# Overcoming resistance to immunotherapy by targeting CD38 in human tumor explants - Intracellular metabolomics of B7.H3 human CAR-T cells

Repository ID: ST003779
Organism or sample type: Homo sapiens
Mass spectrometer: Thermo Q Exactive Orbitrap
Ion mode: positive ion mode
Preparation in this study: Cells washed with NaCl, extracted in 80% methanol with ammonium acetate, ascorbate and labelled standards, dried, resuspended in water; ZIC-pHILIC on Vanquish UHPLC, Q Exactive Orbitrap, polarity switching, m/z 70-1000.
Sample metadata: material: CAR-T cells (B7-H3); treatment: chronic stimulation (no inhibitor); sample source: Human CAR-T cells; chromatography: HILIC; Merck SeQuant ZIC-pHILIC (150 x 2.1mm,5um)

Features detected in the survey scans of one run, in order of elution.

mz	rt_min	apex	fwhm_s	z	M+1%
201.040	6.97	1.7e6	10	-	-
130.050	6.97	1.3e6	8	-	-
362.146	6.97	1.2e6	9	1	16
280.139	6.97	1.1e6	8	-	-
284.134	6.97	7.3e5	7	-	-
300.057	6.97	7.3e5	8	-	-
262.129	6.97	6.4e5	8	-	-
314.135	6.97	6.1e5	8	-	-
108.068	6.97	6.0e5	8	-	-
328.114	6.97	4.5e5	12	-	-
246.074	6.97	4.3e5	7	-	-
244.129	6.97	3.8e5	23	-	-
244.082	6.97	3.7e5	9	-	-
296.088	6.97	3.4e5	7	-	-
379.062	6.97	3.1e5	5	-	-
183.029	6.97	2.8e5	8	-	-
287.124	6.97	2.8e5	9	-	-
374.120	6.97	2.7e5	20	-	-
197.093	6.97	2.7e5	27	-	-
422.168	6.97	2.7e5	7	-	-
303.119	6.97	2.5e5	16	-	-
205.109	6.97	2.3e5	13	-	-
241.119	6.97	2.2e5	21	-	-
267.098	6.97	2.2e5	12	-	-
228.072	6.97	2.2e5	7	-	-
238.092	6.97	2.0e5	24	-	-
220.082	6.99	1.8e6	8	-	-
199.072	6.99	1.8e6	8	1	10
298.054	6.99	1.7e6	6	-	-
172.024	6.99	1.6e6	8	-	-
195.077	6.99	1.5e6	23	-	-
467.182	6.99	1.4e6	8	1	23
109.040	6.99	1.4e6	6	-	-
317.098	6.99	1.4e6	7	-	-
295.115	6.99	1.2e6	7	-	-
386.120	6.99	1.2e6	13	1	16
296.098	6.99	1.1e6	6	-	-
222.098	6.99	1.1e6	9	-	-
273.072	6.99	1.1e6	7	-	-
259.093	6.99	1.0e6	7	-	-
239.067	6.99	9.7e5	8	-	-
428.142	6.99	8.9e5	7	-	-
286.104	6.99	8.6e5	8	-	-
224.077	6.99	8.5e5	6	-	-
319.052	6.99	8.4e5	8	-	-
162.076	6.99	8.3e5	8	-	-
316.114	6.99	8.2e5	7	-	-
354.104	6.99	7.9e5	8	-	-
272.088	6.99	7.7e5	7	-	-
297.069	6.99	6.7e5	8	-	-
126.055	6.99	6.6e5	9	-	-
341.098	6.99	6.4e5	8	-	-
227.067	6.99	6.3e5	9	-	-
151.087	6.99	6.2e5	7	-	-
192.051	6.99	6.0e5	8	-	-
174.076	6.99	5.9e5	9	-	-
258.074	6.99	5.6e5	6	-	-
273.108	6.99	5.5e5	8	-	-
194.093	6.99	5.3e5	13	-	-
274.140	6.99	5.0e5	19	-	-
312.120	6.99	5.0e5	7	-	-
243.098	6.99	4.8e5	14	-	-
107.061	6.99	4.8e5	8	-	-
285.120	6.99	4.7e5	7	-	-
211.072	6.99	4.7e5	9	-	-
88.039	6.99	4.4e5	6	-	-
174.040	6.99	4.2e5	26	-	-
338.099	6.99	4.0e5	10	-	-
404.131	6.99	3.9e5	9	-	-
271.093	6.99	3.9e5	12	-	-
339.107	6.99	3.9e5	8	-	-
327.130	6.99	3.9e5	7	-	-
129.103	6.99	3.9e5	17	-	-
168.066	6.99	3.8e5	13	-	-
268.093	6.99	3.7e5	8	-	-
255.062	6.99	3.5e5	9	-	-
387.104	6.99	3.5e5	9	-	-
356.109	6.99	3.4e5	10	-	-
242.065	6.99	3.3e5	10	-	-
357.141	6.99	3.0e5	12	-	-
289.091	6.99	3.0e5	8	-	-
359.109	6.99	2.9e5	10	-	-
230.066	6.99	2.8e5	10	-	-
255.109	6.99	2.8e5	7	-	-
252.097	6.99	2.7e5	24	-	-
307.114	6.99	2.6e5	12	-	-
140.035	6.99	2.6e5	9	-	-
333.093	6.99	2.6e5	8	-	-
267.108	6.99	2.5e5	6	-	-
279.098	6.99	2.4e5	15	-	-
320.088	6.99	2.3e5	9	-	-
306.082	6.99	2.3e5	22	-	-
342.130	6.99	2.2e5	20	-	-
329.098	6.99	2.2e5	7	-	-
226.071	6.99	2.2e5	9	-	-
269.077	6.99	2.1e5	16	-	-
278.087	6.99	2.1e5	41	-	-
283.093	6.99	2.1e5	12	-	-
314.098	6.99	2.0e5	6	-	-
391.088	7.01	1.5e6	8	1	17
274.080	7.01	9.9e5	7	-	-
375.103	7.01	8.4e5	8	-	-
357.093	7.01	6.6e5	7	-	-
194.066	7.01	6.3e5	8	-	-
125.035	7.01	6.2e5	16	-	-
121.040	7.01	5.6e5	9	-	-
206.066	7.01	5.3e5	7	-	-
113.035	7.01	4.8e5	7	-	-
258.061	7.01	4.5e5	8	-	-
155.045	7.01	4.2e5	12	-	-
262.092	7.01	4.0e5	88	-	-
241.082	7.01	3.7e5	9	-	-
414.115	7.01	3.5e5	8	-	-
298.104	7.01	3.5e5	10	-	-
148.097	7.01	3.4e5	21	-	-
261.145	7.01	3.3e5	8	-	-
196.061	7.01	3.3e5	14	-	-
197.056	7.01	3.2e5	9	-	-
271.104	7.01	3.1e5	5	-	-
150.103	7.01	2.9e5	10	-	-
346.125	7.01	2.9e5	5	-	-
401.072	7.01	2.6e5	7	-	-
160.061	7.01	2.6e5	14	-	-
166.061	7.01	2.5e5	16	-	-
260.077	7.01	2.5e5	12	-	-
310.103	7.01	2.4e5	10	-	-
240.171	7.01	2.1e5	14	-	-
237.099	7.01	2.1e5	10	-	-
156.029	7.01	2.0e5	9	-	-
200.056	7.03	7.4e5	20	-	-
238.083	7.03	6.4e5	16	-	-
186.124	7.03	4.9e5	12	-	-
248.077	7.03	4.8e5	15	-	-
296.124	7.03	4.2e5	14	-	-
231.062	7.03	3.5e5	9	-	-
310.067	7.03	3.2e5	12	-	-
169.097	7.03	3.1e5	10	-	-
130.086	7.03	3.1e5	15	-	-
368.109	7.03	3.0e5	9	-	-
313.067	7.03	2.9e5	9	-	-
246.061	7.03	2.9e5	9	-	-
290.087	7.03	2.4e5	15	-	-
193.009	7.03	2.3e5	8	-	-
183.124	7.03	2.3e5	20	-	-
270.109	7.03	2.3e5	36	-	-
350.060	7.03	2.3e5	6	-	-
232.108	7.03	2.2e5	26	-	-
207.075	7.03	2.2e5	6	-	-
276.119	7.05	3.7e5	16	-	-
190.083	7.05	3.2e5	14	-	-
158.045	7.05	2.9e5	13	-	-
206.090	7.07	4.7e5	15	-	-
339.130	7.09	1.8e6	26	1	16
244.094	7.09	1.5e6	17	-	-
296.149	7.09	1.1e6	7	-	-
249.108	7.09	8.5e5	41	-	-
328.078	7.09	4.9e5	10	-	-
233.066	7.09	4.9e5	14	-	-
171.040	7.09	4.0e5	12	-	-
138.066	7.09	3.8e5	44	-	-
290.135	7.09	3.2e5	7	-	-
278.114	7.09	3.1e5	20	-	-
362.232	7.09	3.0e5	8	-	-
120.059	7.09	2.9e5	16	-	-
250.119	7.09	2.8e5	25	-	-
332.079	7.09	2.7e5	13	-	-
158.058	7.09	2.7e5	8	-	-
209.093	7.09	2.5e5	26	-	-
178.098	7.09	2.1e5	28	-	-
251.096	7.09	2.0e5	42	-	-
179.043	7.11	4.0e5	10	-	-
260.124	7.11	4.0e5	16	-	-
294.082	7.11	3.2e5	19	-	-
363.130	7.11	2.8e5	21	-	-
212.085	7.11	2.8e5	30	-	-
179.093	7.11	2.0e5	21	-	-
110.072	7.12	5.2e5	32	-	-
174.149	7.12	2.5e5	193	-	-
236.116	7.12	2.3e5	10	-	-
242.077	7.12	2.1e5	12	-	-
123.097	7.14	1.6e6	12	-	-
297.120	7.14	1.6e6	13	-	-
72.081	7.14	1.5e6	12	-	-
116.071	7.14	1.1e6	5	-	-
205.082	7.14	8.8e5	12	-	-
203.067	7.14	7.2e5	13	-	-
76.088	7.14	3.6e5	12	-	-
188.103	7.14	3.2e5	17	-	-
165.127	7.14	2.5e5	10	-	-
341.038	7.14	2.0e5	8	-	-
230.114	7.16	1.4e6	22	1	12
187.072	7.16	8.0e5	15	-	-
282.083	7.16	5.0e5	10	-	-
325.064	7.18	1.4e6	12	1	14
161.092	7.18	4.4e5	12	-	-
299.119	7.18	4.2e5	15	-	-
300.159	7.18	3.4e5	5	-	-
133.061	7.18	3.3e5	14	-	-
217.082	7.20	1.6e6	12	-	-
191.103	7.20	1.5e6	5	-	-
